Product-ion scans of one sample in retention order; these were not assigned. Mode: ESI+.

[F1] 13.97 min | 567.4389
173.0966 (I=13) | 191.1049 (I=8) | 252.2684 (I=8) | 253.2792 (I=4) | 258.1595 (I=18) | 264.2708 (I=38) | 265.2680 (I=10) | 282.2368 (I=4) | 282.2807 (I=12) | 300.2887 (I=5) | 410.7419 (I=4) | 478.5513 (I=4) | 528.5170 (I=5) | 546.5293 (I=23) | 547.5297 (I=14) | 564.4471 (I=8) | 565.4241 (I=9) | 567.4368 (I=100)

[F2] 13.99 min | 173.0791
130.0547 (I=8) | 173.0811 (I=100)

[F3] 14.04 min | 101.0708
100.0756 (I=13) | 101.0705 (I=100)

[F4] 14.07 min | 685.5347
134.0293 (I=2) | 223.1233 (I=4) | 313.2232 (I=2) | 485.3866 (I=3) | 614.4023 (I=2) | 615.4504 (I=3) | 615.5244 (I=3) | 648.4382 (I=2) | 667.4632 (I=4) | 667.8024 (I=3) | 668.1183 (I=3) | 682.4667 (I=3) | 682.5370 (I=16) | 682.8110 (I=3) | 683.3469 (I=3) | 683.4286 (I=4) | 683.5230 (I=18) | 685.5375 (I=100)

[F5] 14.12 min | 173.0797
172.0763 (I=9) | 173.0815 (I=100) | 173.1375 (I=8) | 173.2007 (I=10)

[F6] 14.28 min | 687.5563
223.1354 (I=4) | 289.0380 (I=2) | 447.3871 (I=2) | 488.4163 (I=2) | 545.4103 (I=3) | 612.4820 (I=2) | 621.4162 (I=3) | 667.4584 (I=6) | 667.6262 (I=2) | 667.7972 (I=7) | 668.1392 (I=3) | 678.1577 (I=3) | 683.5595 (I=3) | 684.5142 (I=3) | 684.7833 (I=2) | 685.4465 (I=4) | 685.5389 (I=22) | 687.5538 (I=100)

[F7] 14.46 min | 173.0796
172.9810 (I=10) | 173.0784 (I=100)

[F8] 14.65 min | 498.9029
90.9748 (I=26) | 158.9662 (I=33) | 184.8897 (I=12) | 186.9003 (I=7) | 226.9531 (I=100) | 227.9590 (I=13) | 243.2042 (I=7) | 252.8801 (I=12) | 257.9409 (I=7) | 294.9478 (I=15) | 296.8279 (I=7) | 307.1364 (I=12) | 337.2367 (I=7) | 362.9290 (I=15) | 363.1375 (I=9) | 364.0121 (I=7) | 430.9066 (I=12) | 495.5963 (I=7)

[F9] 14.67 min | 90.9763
88.0049 (I=100) | 88.5044 (I=27) | 89.0010 (I=31)

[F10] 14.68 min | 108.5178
98.0119 (I=88) | 99.0069 (I=22) | 106.0162 (I=100)

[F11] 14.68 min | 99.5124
78.9979 (I=16) | 83.9961 (I=11) | 87.0055 (I=10) | 88.0034 (I=46) | 88.9986 (I=11) | 92.9474 (I=11) | 96.0090 (I=6) | 96.9311 (I=11) | 97.0094 (I=100) | 98.0069 (I=24)

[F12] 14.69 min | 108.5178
77.9987 (I=3) | 82.9960 (I=4) | 86.0079 (I=8) | 87.0038 (I=100) | 88.0009 (I=4) | 95.9759 (I=3) | 96.0092 (I=72) | 97.0082 (I=8) | 97.9546 (I=3) | 98.0135 (I=27) | 98.1160 (I=6) | 99.0165 (I=5) | 99.9511 (I=3) | 100.0138 (I=14) | 101.9462 (I=2) | 105.0152 (I=4) | 106.0045 (I=4) | 106.1462 (I=2)

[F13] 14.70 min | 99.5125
77.9981 (I=3) | 78.9991 (I=7) | 79.9948 (I=4) | 83.9970 (I=4) | 87.0046 (I=41) | 88.0045 (I=35) | 92.9492 (I=3) | 96.0086 (I=39) | 96.9483 (I=3) | 97.0085 (I=100) | 98.0068 (I=14)

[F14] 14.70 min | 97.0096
77.9991 (I=30) | 86.0081 (I=41) | 87.0033 (I=100) | 95.0106 (I=20)

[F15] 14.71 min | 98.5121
78.0000 (I=9) | 78.9984 (I=15) | 86.0036 (I=13) | 87.0037 (I=86) | 88.0025 (I=29) | 89.0038 (I=14) | 92.9517 (I=8) | 95.0130 (I=16) | 95.9847 (I=6) | 96.0090 (I=100) | 97.0099 (I=92)

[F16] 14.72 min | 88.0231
77.0010 (I=20) | 77.9964 (I=28) | 86.0051 (I=100)

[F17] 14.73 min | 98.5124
77.0014 (I=9) | 77.9998 (I=15) | 78.9970 (I=6) | 82.9970 (I=9) | 86.0041 (I=6) | 87.0044 (I=100) | 88.0040 (I=33) | 90.9491 (I=16) | 91.0256 (I=13) | 91.9184 (I=12) | 92.9483 (I=6) | 92.9708 (I=4) | 93.0214 (I=8) | 95.0118 (I=10) | 96.0090 (I=96) | 96.1226 (I=5) | 97.0107 (I=41)

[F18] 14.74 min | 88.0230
77.9988 (I=100) | 86.0042 (I=74) | 86.0303 (I=43)

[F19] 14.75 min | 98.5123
79.0106 (I=7) | 86.0076 (I=18) | 87.0038 (I=100) | 90.0056 (I=7) | 95.0113 (I=27) | 96.0086 (I=72) | 97.0102 (I=71)

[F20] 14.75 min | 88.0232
86.0063 (I=82) | 86.0267 (I=100) | 88.0238 (I=85)

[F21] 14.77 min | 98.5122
78.0015 (I=15) | 86.0138 (I=18) | 87.0033 (I=100) | 88.0054 (I=32) | 90.9483 (I=8) | 95.0140 (I=12) | 95.0326 (I=12) | 96.0081 (I=72) | 97.0095 (I=42)

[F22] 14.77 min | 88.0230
77.9995 (I=100)

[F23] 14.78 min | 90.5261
77.9953 (I=6) | 79.0165 (I=7) | 82.9949 (I=4) | 87.0037 (I=100) | 87.0655 (I=5) | 88.0034 (I=12) | 88.0265 (I=22) | 88.9292 (I=6)

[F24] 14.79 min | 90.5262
77.9973 (I=10) | 79.0236 (I=6) | 82.9952 (I=3) | 84.0541 (I=5) | 87.0045 (I=100) | 87.0906 (I=5) | 88.0036 (I=9) | 88.0221 (I=23)

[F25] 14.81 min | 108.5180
77.9982 (I=11) | 83.0008 (I=3) | 85.9532 (I=4) | 86.0050 (I=5) | 87.0036 (I=100) | 87.1089 (I=3) | 90.9473 (I=8) | 91.0046 (I=3) | 95.0119 (I=3) | 95.0259 (I=2) | 95.1310 (I=2) | 96.0095 (I=74) | 96.1232 (I=2) | 97.0116 (I=6) | 98.0089 (I=2) | 99.0133 (I=2) | 105.0137 (I=4) | 105.0318 (I=2)

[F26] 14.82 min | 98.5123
77.9979 (I=5) | 87.0041 (I=100) | 88.0009 (I=2) | 88.0248 (I=2) | 89.0018 (I=3) | 90.0064 (I=2) | 90.9454 (I=3) | 95.0129 (I=6) | 96.0096 (I=76) | 97.0080 (I=17)

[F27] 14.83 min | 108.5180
77.9993 (I=9) | 78.0689 (I=2) | 86.0047 (I=8) | 86.0414 (I=1) | 87.0040 (I=100) | 89.9374 (I=1) | 90.0163 (I=3) | 90.9481 (I=3) | 95.0113 (I=9) | 96.0092 (I=58) | 96.1143 (I=2) | 97.0095 (I=2) | 97.9966 (I=1) | 99.0135 (I=4) | 99.9473 (I=5) | 104.0169 (I=1) | 104.0358 (I=2) | 105.0137 (I=9)

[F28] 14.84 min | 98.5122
77.9992 (I=6) | 86.0068 (I=3) | 87.0038 (I=83) | 87.0401 (I=2) | 88.9524 (I=2) | 90.9479 (I=6) | 95.0116 (I=7) | 96.0096 (I=100) | 97.0120 (I=5)

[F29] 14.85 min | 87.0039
75.0077 (I=100) | 84.0161 (I=61) | 87.0041 (I=76)

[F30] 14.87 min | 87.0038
77.0028 (I=73) | 80.0109 (I=97) | 84.0128 (I=55) | 87.0019 (I=100)

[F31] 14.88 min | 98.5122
77.9994 (I=5) | 86.0049 (I=2) | 87.0037 (I=76) | 87.0418 (I=2) | 88.0221 (I=2) | 90.9477 (I=13) | 91.9496 (I=2) | 93.9590 (I=2) | 95.0117 (I=9) | 95.0282 (I=2) | 96.0096 (I=100) | 96.1313 (I=3) | 97.0120 (I=11)

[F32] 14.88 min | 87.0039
77.0036 (I=64) | 84.0139 (I=100) | 87.0063 (I=66)

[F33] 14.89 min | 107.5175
76.9994 (I=22) | 84.0120 (I=13) | 84.9593 (I=12) | 86.0068 (I=72) | 87.0050 (I=12) | 88.9554 (I=8) | 89.9606 (I=10) | 90.0737 (I=13) | 90.9523 (I=16) | 93.0212 (I=100) | 94.0134 (I=13) | 95.0127 (I=56) | 96.0107 (I=31) | 97.9525 (I=13) | 100.9916 (I=10)

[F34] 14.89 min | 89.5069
77.9991 (I=6) | 82.9974 (I=1) | 86.0051 (I=12) | 87.0040 (I=100) | 88.0063 (I=2)

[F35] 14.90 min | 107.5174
75.0100 (I=7) | 86.0055 (I=72) | 87.0035 (I=8) | 88.0273 (I=8) | 88.9661 (I=6) | 90.9426 (I=6) | 93.0204 (I=100) | 94.0206 (I=9) | 95.0112 (I=22) | 96.0089 (I=13) | 98.0183 (I=9) | 104.0166 (I=8) | 105.0204 (I=11)

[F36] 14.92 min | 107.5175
86.0086 (I=30) | 87.0057 (I=12) | 93.0203 (I=71) | 95.0118 (I=100) | 96.0079 (I=15) | 98.0118 (I=18) | 104.1051 (I=13)

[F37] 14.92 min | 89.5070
76.9425 (I=1) | 77.9967 (I=3) | 86.0065 (I=6) | 87.0039 (I=100) | 87.0314 (I=1) | 87.1150 (I=1) | 88.0053 (I=2)

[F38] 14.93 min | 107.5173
77.0003 (I=42) | 84.0161 (I=19) | 86.0059 (I=90) | 86.0295 (I=19) | 87.0047 (I=42) | 93.0188 (I=100) | 95.0097 (I=82) | 98.0143 (I=17) | 98.9925 (I=19) | 99.0120 (I=17) | 100.9958 (I=15) | 105.0307 (I=22)

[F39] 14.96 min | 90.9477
77.9988 (I=7) | 86.8840 (I=3) | 87.0034 (I=100) | 87.0464 (I=5) | 89.0186 (I=2) | 90.9472 (I=28)

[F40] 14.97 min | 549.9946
115.9592 (I=16) | 184.9554 (I=22) | 207.9727 (I=16) | 335.1718 (I=20) | 355.2325 (I=14) | 384.6584 (I=17) | 454.3275 (I=14) | 497.9490 (I=16) | 504.2369 (I=12) | 508.9619 (I=12) | 513.7850 (I=16) | 521.2888 (I=18) | 526.9960 (I=100) | 527.4971 (I=22) | 538.4030 (I=13) | 538.4959 (I=98) | 539.4987 (I=24) | 540.4965 (I=29)

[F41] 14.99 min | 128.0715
84.9593 (I=100) | 90.9430 (I=9) | 96.9664 (I=14) | 97.0095 (I=10) | 102.1109 (I=18) | 102.9474 (I=15) | 102.9668 (I=10) | 106.9637 (I=9) | 111.9689 (I=10) | 112.1136 (I=9) | 113.9625 (I=8) | 114.9729 (I=19) | 116.9696 (I=32) | 117.9631 (I=11) | 118.9675 (I=17) | 119.0034 (I=12) | 124.0355 (I=12) | 125.9849 (I=10)

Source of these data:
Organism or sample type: Mus musculus
MS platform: maXis
Preparation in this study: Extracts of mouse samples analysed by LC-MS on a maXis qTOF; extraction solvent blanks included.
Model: MUP-uPA
Genotype: Rag1 knockout
Title: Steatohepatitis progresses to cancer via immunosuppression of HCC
